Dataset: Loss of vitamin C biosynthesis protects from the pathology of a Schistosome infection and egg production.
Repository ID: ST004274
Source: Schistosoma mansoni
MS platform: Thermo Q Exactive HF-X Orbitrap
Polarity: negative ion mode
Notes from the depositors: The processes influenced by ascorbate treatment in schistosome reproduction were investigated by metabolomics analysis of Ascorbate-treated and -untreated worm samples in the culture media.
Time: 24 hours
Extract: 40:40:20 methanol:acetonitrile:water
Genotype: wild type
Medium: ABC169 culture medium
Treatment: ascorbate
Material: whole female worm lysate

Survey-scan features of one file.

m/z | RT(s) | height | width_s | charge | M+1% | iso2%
174.955 | 775 | 1.2e5 | 88 | - | - | -
155.004 | 776 | 2.8e5 | 188 | - | - | -
165.060 | 776 | 2.6e5 | 7 | - | - | -
76.970 | 776 | 1.7e5 | 12 | - | - | -
194.910 | 776 | 1.7e5 | 52 | - | - | -
94.981 | 778 | 2.3e6 | 21 | - | - | -
101.061 | 778 | 1.8e6 | 10 | - | - | -
99.006 | 779 | 8.1e5 | 118 | - | - | -
165.023 | 779 | 2.4e5 | 29 | - | - | -
121.005 | 779 | 1.2e5 | 48 | - | - | -
140.986 | 779 | 8.4e4 | 63 | - | - | -
137.004 | 780 | 1.5e6 | 14 | - | - | -
166.054 | 780 | 6.1e5 | 171 | 1 | 7 | -
88.040 | 781 | 2.1e6 | 18 | - | - | -
94.981 | 782 | 2.3e6 | 10 | - | - | -
172.958 | 782 | 1.6e6 | 115 | - | - | -
165.058 | 783 | 3.7e5 | 8 | - | - | -
165.015 | 783 | 2.2e5 | 23 | - | - | -
156.991 | 785 | 1.6e6 | 18 | - | - | -
164.981 | 785 | 3.2e5 | 13 | - | - | -
119.011 | 787 | 1.6e5 | 66 | - | - | -
147.030 | 787 | 9.6e4 | 25 | - | - | -
179.056 | 788 | 2.1e6 | 43 | - | - | -
262.955 | 788 | 1.4e5 | 119 | - | - | -
140.986 | 788 | 8.7e4 | 7 | - | - | -
94.981 | 789 | 2.5e6 | 8 | - | - | -
101.061 | 789 | 1.8e6 | 7 | 1 | 7 | -
114.056 | 789 | 1.7e6 | 14 | - | - | -
185.118 | 789 | 1.7e5 | 142 | - | - | -
171.066 | 789 | 1.2e5 | 217 | - | - | -
232.979 | 790 | 2.5e5 | 114 | - | - | -
181.009 | 790 | 2.4e5 | 237 | - | - | -
173.957 | 790 | 1.8e5 | 131 | - | - | -
196.970 | 790 | 1.8e5 | 33 | - | - | -
196.976 | 790 | 1.0e5 | 10 | - | - | -
137.004 | 791 | 1.4e6 | 10 | - | - | -
165.015 | 793 | 2.3e5 | 19 | - | - | -
165.024 | 793 | 1.5e5 | 8 | - | - | -
572.843 | 794 | 8.8e4 | 22 | - | - | -
237.092 | 797 | 1.2e5 | 12 | - | - | -
137.004 | 798 | 1.4e6 | 10 | - | - | -
154.947 | 798 | 3.9e5 | 136 | - | - | -
119.037 | 798 | 3.2e5 | 8 | - | - | -
310.915 | 798 | 1.6e5 | 74 | - | - | -
246.981 | 798 | 1.3e5 | 88 | - | - | -
126.056 | 798 | 8.6e4 | 40 | - | - | -
255.237 | 800 | 2.5e5 | 17 | - | - | -
165.058 | 801 | 4.0e5 | 12 | - | - | -
156.991 | 802 | 1.8e6 | 20 | 1 | 5 | -
164.981 | 802 | 4.0e5 | 9 | 1 | 9 | -
142.996 | 802 | 1.7e5 | 240 | - | - | -
165.026 | 802 | 9.1e4 | 14 | - | - | -
101.024 | 803 | 9.3e5 | 14 | - | - | -
165.031 | 803 | 1.1e5 | 7 | - | - | -
309.171 | 804 | 1.3e5 | 109 | - | - | -
137.035 | 804 | 8.7e4 | 25 | - | - | -
196.983 | 804 | 8.5e4 | 53 | - | - | -
156.994 | 805 | 1.2e5 | 92 | - | - | -
88.040 | 806 | 1.8e6 | 7 | - | - | -
165.023 | 806 | 2.6e5 | 32 | - | - | -
224.166 | 806 | 1.6e5 | 166 | - | - | -
101.061 | 810 | 1.6e6 | 12 | - | - | -
94.993 | 810 | 3.3e5 | 59 | - | - | -
232.937 | 810 | 1.1e5 | 74 | - | - | -
94.981 | 811 | 2.2e6 | 19 | - | - | -
165.015 | 811 | 2.4e5 | 13 | - | - | -
297.153 | 811 | 9.2e4 | 5 | - | - | -
155.005 | 812 | 1.1e5 | 7 | - | - | -
140.986 | 812 | 8.3e4 | 37 | - | - | -
286.912 | 813 | 9.3e4 | 103 | - | - | -
156.991 | 815 | 1.6e6 | 12 | - | - | -
94.981 | 816 | 2.1e6 | 6 | - | - | -
165.016 | 816 | 2.6e5 | 12 | - | - | -
125.900 | 816 | 1.0e5 | 8 | - | - | -
172.958 | 817 | 1.6e6 | 21 | - | - | -
408.899 | 817 | 1.7e5 | 67 | - | - | -
137.004 | 819 | 1.5e6 | 20 | - | - | -
139.007 | 819 | 1.1e5 | 81 | - | - | -
223.029 | 819 | 9.2e4 | 79 | - | - | -
128.035 | 820 | 2.3e6 | 21 | - | - | -
101.061 | 820 | 1.8e6 | 14 | - | - | -
114.056 | 820 | 1.5e6 | 28 | - | - | -
74.025 | 820 | 4.2e5 | 71 | - | - | -
88.004 | 820 | 2.6e5 | 91 | - | - | -
165.059 | 823 | 3.8e5 | 21 | - | - | -
89.025 | 824 | 1.8e5 | 7 | - | - | -
165.015 | 824 | 1.7e5 | 10 | - | - | -
88.040 | 825 | 1.8e6 | 13 | - | - | -
470.895 | 826 | 8.8e4 | 28 | - | - | -
137.004 | 827 | 1.7e6 | 7 | 1 | 3 | -
255.159 | 827 | 8.9e4 | 36 | - | - | -
156.991 | 828 | 1.9e6 | 12 | - | - | -
238.892 | 828 | 5.5e5 | 13 | - | - | -
165.015 | 828 | 3.1e5 | 15 | - | - | -
263.035 | 828 | 3.1e5 | 119 | - | - | -
134.047 | 831 | 1.0e6 | 7 | - | - | -
232.925 | 831 | 1.7e5 | 121 | - | - | -
100.986 | 832 | 1.5e5 | 53 | - | - | -
194.910 | 832 | 1.4e5 | 29 | - | - | -
137.004 | 833 | 1.7e6 | 8 | - | - | -
116.928 | 834 | 1.8e6 | 5 | - | - | -
165.024 | 835 | 1.9e5 | 5 | - | - | -
370.936 | 835 | 1.0e5 | 15 | - | - | -
120.972 | 835 | 8.9e4 | 38 | - | - | -
172.958 | 838 | 1.4e6 | 13 | - | - | -
370.881 | 838 | 2.1e5 | 79 | - | - | -
210.932 | 839 | 3.0e5 | 117 | - | - | -
94.981 | 840 | 2.3e6 | 21 | - | - | -
89.026 | 840 | 2.0e5 | 22 | - | - | -
76.970 | 840 | 1.4e5 | 64 | - | - | -
128.035 | 841 | 2.2e6 | 24 | - | - | -
88.040 | 841 | 1.8e6 | 10 | - | - | -
119.032 | 841 | 8.5e4 | 39 | - | - | -
165.015 | 842 | 2.2e5 | 28 | - | - | -
196.970 | 842 | 1.9e5 | 72 | - | - | -
170.997 | 842 | 1.1e5 | 101 | - | - | -
140.986 | 842 | 8.4e4 | 37 | - | - | -
165.058 | 844 | 3.3e5 | 8 | - | - | -
165.023 | 844 | 2.3e5 | 25 | - | - | -
147.030 | 844 | 1.0e5 | 51 | - | - | -
327.182 | 844 | 9.3e4 | 78 | - | - | -
116.929 | 845 | 1.8e6 | 6 | - | - | -
137.004 | 847 | 1.5e6 | 12 | - | - | -
255.310 | 847 | 8.3e4 | 32 | - | - | -
114.056 | 848 | 1.3e6 | 30 | - | - | -
137.940 | 848 | 2.3e5 | 136 | - | - | -
474.866 | 848 | 1.1e5 | 19 | - | - | -
116.928 | 850 | 1.7e6 | 10 | - | - | -
156.991 | 850 | 1.7e6 | 5 | - | - | -
101.061 | 852 | 1.8e6 | 16 | - | - | -
137.004 | 852 | 1.6e6 | 6 | - | - | -
352.925 | 853 | 1.1e5 | 88 | - | - | -
250.948 | 854 | 4.7e5 | 140 | - | - | -
388.892 | 854 | 2.3e5 | 125 | - | - | -
116.972 | 854 | 1.9e5 | 106 | - | - | -
255.225 | 854 | 8.9e4 | 16 | - | - | -
118.969 | 854 | 8.5e4 | 20 | - | - | -
156.991 | 855 | 1.8e6 | 8 | - | - | -
165.058 | 855 | 4.2e5 | 14 | - | - | -
299.002 | 855 | 1.7e5 | 84 | - | - | -
88.042 | 855 | 9.7e4 | 12 | - | - | -
165.031 | 855 | 8.8e4 | 17 | - | - | -
164.981 | 856 | 2.7e5 | 6 | - | - | -
130.051 | 856 | 2.0e5 | 22 | - | - | -
119.033 | 857 | 1.4e5 | 17 | - | - | -
94.981 | 859 | 2.3e6 | 17 | - | - | -
128.035 | 859 | 2.1e6 | 3 | - | - | -
334.969 | 859 | 1.1e5 | 47 | - | - | -
140.986 | 859 | 8.6e4 | 17 | - | - | -
135.945 | 860 | 5.9e5 | 209 | - | - | -
161.046 | 860 | 2.8e5 | 144 | - | - | -
208.935 | 861 | 7.5e5 | 126 | - | - | -
214.981 | 861 | 6.2e5 | 136 | - | - | -
164.980 | 861 | 4.0e5 | 12 | 1 | 8 | -
165.015 | 861 | 2.7e5 | 14 | - | - | -
168.836 | 861 | 2.6e5 | 36 | - | - | -
165.023 | 861 | 2.1e5 | 27 | - | - | -
237.092 | 861 | 1.4e5 | 6 | - | - | -
174.829 | 861 | 9.9e4 | 15 | - | - | -
116.929 | 862 | 1.5e6 | 13 | - | - | -
172.970 | 862 | 4.1e5 | 129 | - | - | -
94.993 | 862 | 3.7e5 | 47 | - | - | -
170.833 | 862 | 3.5e5 | 51 | - | - | -
222.028 | 862 | 2.6e5 | 113 | - | - | -
172.830 | 862 | 2.0e5 | 41 | - | - | -
255.237 | 862 | 1.8e5 | 10 | - | - | -
330.921 | 863 | 1.9e5 | 93 | - | - | -
225.405 | 863 | 8.7e4 | 21 | - | - | -
165.025 | 864 | 1.4e5 | 25 | - | - | -
121.054 | 864 | 1.2e5 | 82 | - | - | -
114.936 | 864 | 1.2e5 | 51 | - | - | -
77.040 | 864 | 9.2e4 | 7 | - | - | -
180.018 | 866 | 2.2e5 | 97 | - | - | -
162.983 | 866 | 1.4e5 | 59 | - | - | -
119.060 | 866 | 1.2e5 | 7 | - | - | -
154.960 | 867 | 2.5e5 | 140 | - | - | -
406.903 | 868 | 1.1e6 | 111 | - | - | -
328.925 | 868 | 8.6e5 | 136 | 1 | 21 | -
292.958 | 868 | 3.1e5 | 128 | - | - | -
240.081 | 868 | 2.1e5 | 80 | 1 | 20 | -
101.061 | 869 | 1.8e6 | 5 | - | - | -
223.020 | 869 | 1.4e5 | 12 | - | - | -
119.038 | 870 | 9.7e4 | 5 | - | - | -
